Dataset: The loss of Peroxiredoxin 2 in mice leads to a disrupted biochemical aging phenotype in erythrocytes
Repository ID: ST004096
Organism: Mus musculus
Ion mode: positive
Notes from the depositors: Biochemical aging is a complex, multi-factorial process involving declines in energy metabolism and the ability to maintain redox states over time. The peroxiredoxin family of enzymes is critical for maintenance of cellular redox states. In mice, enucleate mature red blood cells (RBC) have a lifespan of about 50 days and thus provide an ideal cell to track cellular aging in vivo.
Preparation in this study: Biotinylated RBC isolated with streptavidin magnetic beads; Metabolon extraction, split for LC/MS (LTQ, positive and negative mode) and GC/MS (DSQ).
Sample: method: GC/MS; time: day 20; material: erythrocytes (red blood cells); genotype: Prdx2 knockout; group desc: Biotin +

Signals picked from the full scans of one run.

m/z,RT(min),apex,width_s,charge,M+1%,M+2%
410.2,6.75,1.3e5,2,-,-,-
168.2,6.75,1.2e5,1,-,-,-
282.1,6.75,1.1e5,1,-,-,-
205.4,6.75,8.3e4,3,-,-,-
71.2,6.75,7.5e4,3,-,-,-
72.1,6.75,1.9e5,2,-,-,-
59.1,6.75,1.1e5,3,-,-,-
191.2,6.76,1.6e5,2,-,-,-
70.0,6.76,1.2e5,2,-,-,-
133.1,6.76,1.0e5,8,-,-,-
280.4,6.76,7.6e4,1,-,-,-
297.2,6.76,7.1e4,3,-,-,-
177.1,6.76,6.3e4,1,-,-,-
131.2,6.76,5.9e4,2,-,-,-
279.2,6.77,1.5e5,2,-,-,-
192.2,6.77,7.6e4,7,-,-,-
132.8,6.77,5.9e4,4,-,-,-
206.2,6.77,2.6e5,2,-,-,-
190.9,6.77,1.3e5,2,-,-,-
100.0,6.77,1.1e5,1,-,-,-
296.2,6.77,9.3e4,3,-,-,-
146.2,6.77,7.3e4,4,-,-,-
210.1,6.77,6.8e4,1,-,-,-
283.3,6.77,5.7e4,3,-,-,-
70.1,6.77,2.3e5,2,-,-,-
144.2,6.77,2.3e5,2,-,-,-
116.0,6.77,1.1e5,2,-,-,-
56.1,6.77,9.1e4,3,-,-,-
117.0,6.77,8.9e4,2,-,-,-
145.3,6.77,6.8e4,1,-,-,-
143.8,6.78,1.7e5,3,-,-,-
186.3,6.78,1.6e5,2,-,-,-
185.9,6.78,1.4e5,2,-,-,-
160.2,6.78,9.1e4,1,-,-,-
96.0,6.78,7.9e4,3,-,-,-
76.7,6.79,1.7e5,2,-,-,-
86.1,6.83,1.0e5,2,-,-,-
192.1,6.85,8.2e4,6,-,-,-
221.2,6.86,8.1e4,2,-,-,-
103.1,6.86,6.7e4,1,-,-,-
